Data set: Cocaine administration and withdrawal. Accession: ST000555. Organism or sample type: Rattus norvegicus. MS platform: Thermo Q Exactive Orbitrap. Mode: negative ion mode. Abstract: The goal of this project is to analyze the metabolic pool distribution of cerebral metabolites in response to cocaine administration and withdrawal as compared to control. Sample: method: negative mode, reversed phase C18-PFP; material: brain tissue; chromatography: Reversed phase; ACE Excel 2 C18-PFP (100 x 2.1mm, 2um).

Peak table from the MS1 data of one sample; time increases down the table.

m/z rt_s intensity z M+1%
367.1 135 1.1e4 1 27
782.4 135 1.0e4 1 77
455.2 136 1.4e4 - -
271.2 136 8.8e3 - -
521.2 136 6.3e3 - -
282.2 136 1.3e4 - -
863.5 136 7.7e3 - -
701.3 136 7.6e3 1 52
352.2 136 7.2e3 - -
192.1 137 9.9e3 - -
784.1 137 2.7e4 1 39
450.3 137 2.0e4 1 28
396.2 137 1.1e4 - -
806.1 137 7.2e3 - -
862.6 138 1.6e4 - -
397.2 138 1.6e4 - -
384.2 138 9.8e3 - -
388.3 138 8.8e3 - -
188.1 138 8.8e3 1 17
398.2 138 8.3e3 - -
411.2 138 7.9e3 - -
269.1 138 5.7e3 - -
216.1 138 5.4e3 - -
807.1 138 7.6e3 1 41
806.2 138 6.7e3 - -
815.6 139 2.6e4 1 42
550.2 139 6.1e3 - -
299.0 139 1.2e4 1 25
417.3 139 7.3e3 - -
826.8 139 7.1e3 - -
287.2 139 5.7e3 - -
506.2 139 5.7e3 - -
258.2 140 2.4e4 1 22
233.2 140 1.6e4 - -
617.0 140 8.5e3 1 49
680.1 140 8.1e3 - -
376.1 140 6.5e3 - -
608.3 140 6.3e3 - -
853.5 140 5.8e3 - -
265.1 140 1.5e4 - -
244.1 140 7.2e3 - -
544.1 140 6.2e3 - -
221.1 140 5.8e3 - -
418.2 140 5.5e3 1 41
477.2 141 3.0e4 1 30
373.1 141 2.0e4 - -
666.2 141 8.2e3 1 38
248.0 142 2.9e4 - -
801.5 142 1.8e4 - -
204.1 142 1.6e4 - -
668.2 142 6.8e3 1 58
972.4 142 6.1e3 - -
326.1 142 1.5e4 - -
330.2 142 1.2e4 1 27
272.1 142 1.1e4 1 18
394.1 142 8.2e3 - -
310.2 142 6.2e3 - -
325.0 143 6.8e3 - -
802.0 143 6.1e3 - -
383.2 143 1.1e4 - -
178.1 143 7.9e3 - -
466.2 144 1.1e4 1 34
354.2 144 1.0e4 1 30
648.2 144 8.3e3 1 38
458.1 144 1.2e4 1 34
463.3 144 8.5e3 1 35
740.1 144 5.5e3 - -
572.1 145 1.3e4 1 40
370.2 145 1.1e4 1 27
260.1 145 3.3e4 1 20
322.1 145 2.5e4 1 17
862.1 145 1.3e4 - -
729.0 145 8.3e3 - -
795.6 145 6.4e3 - -
792.7 146 1.1e4 - -
373.2 146 9.9e3 - -
207.1 146 7.5e3 - -
314.2 146 7.0e3 - -
327.1 146 6.8e3 - -
224.0 146 3.0e4 - -
192.1 146 2.1e4 1 19
831.5 146 6.8e3 1 46
288.1 146 6.8e3 - -
580.2 147 1.3e4 1 35
792.3 147 5.4e3 - -
275.1 147 2.2e4 - -
227.2 148 1.0e4 - -
549.2 148 7.7e3 - -
127.1 148 7.1e3 - -
927.3 148 5.3e3 - -
273.1 148 1.8e4 - -
457.1 148 7.8e3 - -
468.1 148 7.0e3 - -
446.2 148 1.7e4 - -
417.3 148 1.1e4 1 32
576.2 148 5.4e3 - -
914.9 149 6.4e3 - -
690.2 149 7.2e3 1 51
410.1 149 6.9e3 - -
834.2 149 5.9e3 - -
916.7 149 5.5e3 - -
915.4 149 5.5e3 - -
884.2 150 1.5e4 - -
363.2 150 8.5e3 - -
402.1 150 5.5e3 1 35
884.7 150 2.8e4 - -
351.1 150 2.4e4 1 24
450.2 150 1.1e4 1 32
885.1 151 1.9e4 1 31
913.1 151 1.6e4 - -
912.5 151 1.5e4 1 48
245.1 151 8.0e3 - -
934.5 151 6.3e3 1 39
954.2 151 2.2e4 1 25
126.1 151 1.5e4 - -
965.6 151 7.5e3 1 55
863.9 151 6.2e3 - -
834.8 151 6.2e3 - -
823.4 152 1.2e4 - -
975.3 152 7.5e3 1 75
844.6 152 7.1e3 1 57
221.1 152 3.2e4 1 16
214.0 152 1.3e4 - -
144.1 153 1.4e4 - -
549.3 153 7.1e3 - -
462.2 153 6.9e3 - -
661.2 153 6.0e3 - -
427.3 153 8.2e3 - -
576.2 154 1.4e4 - -
389.2 154 1.4e4 - -
115.0 154 9.5e3 - -
989.4 154 8.6e3 - -
265.1 155 1.6e4 - -
215.1 155 1.4e4 1 18
259.0 155 1.1e4 1 21
723.8 155 6.7e3 - -
729.2 155 6.4e3 - -
173.1 155 6.2e3 - -
331.2 155 5.6e3 - -
657.1 155 7.4e3 1 55
512.1 155 6.6e3 1 46
915.9 155 5.5e3 - -
873.2 156 8.7e3 1 74
486.2 156 7.9e3 1 38
478.2 156 7.7e3 - -
829.0 156 3.3e4 1 46
436.2 156 2.7e4 - -
851.2 156 1.9e4 1 54
790.0 156 6.5e3 - -
577.3 156 6.4e3 - -
685.9 156 5.8e3 - -
271.2 157 1.8e4 1 15
500.4 157 6.2e3 - -
880.2 157 7.4e3 - -
453.5 157 6.6e3 - -
424.1 158 2.5e4 1 28
751.1 158 2.4e4 - -
869.0 158 2.0e4 1 33
288.1 158 1.7e4 - -
859.7 158 7.5e3 - -
194.1 158 3.0e4 1 14
411.2 158 1.3e4 1 33
803.9 158 1.1e4 1 66
801.2 158 9.0e3 - -
811.8 158 6.7e3 - -
826.0 158 5.9e3 - -
766.1 158 6.1e3 - -
334.2 158 5.9e3 - -
226.2 159 1.0e4 - -
501.3 159 5.9e3 - -
944.2 160 9.0e3 1 64
886.7 160 6.5e3 - -
387.2 160 5.5e3 - -
271.2 161 1.9e4 1 17
570.6 161 1.2e4 - -
761.1 161 7.7e3 - -
892.5 161 5.8e3 - -
562.2 161 1.4e4 1 31
875.1 161 5.4e3 1 77
373.2 162 9.7e3 - -
933.1 162 6.0e3 - -
571.3 162 1.6e4 1 37
471.3 162 1.0e4 - -
951.1 162 8.8e3 1 72
522.2 162 7.6e3 - -
916.6 163 1.5e4 1 37
814.0 163 8.9e3 - -
859.1 163 8.1e3 1 85
468.2 163 5.6e3 - -
837.1 163 2.8e4 1 43
814.2 163 1.8e4 - -
222.7 163 1.4e4 - -
846.4 163 8.2e3 1 43
383.3 163 5.5e3 - -
355.2 164 2.0e4 1 26
851.1 164 2.0e4 1 46
828.1 164 1.3e4 - -
206.8 164 1.2e4 - -
588.0 164 1.2e4 - -
853.2 164 8.0e3 1 46
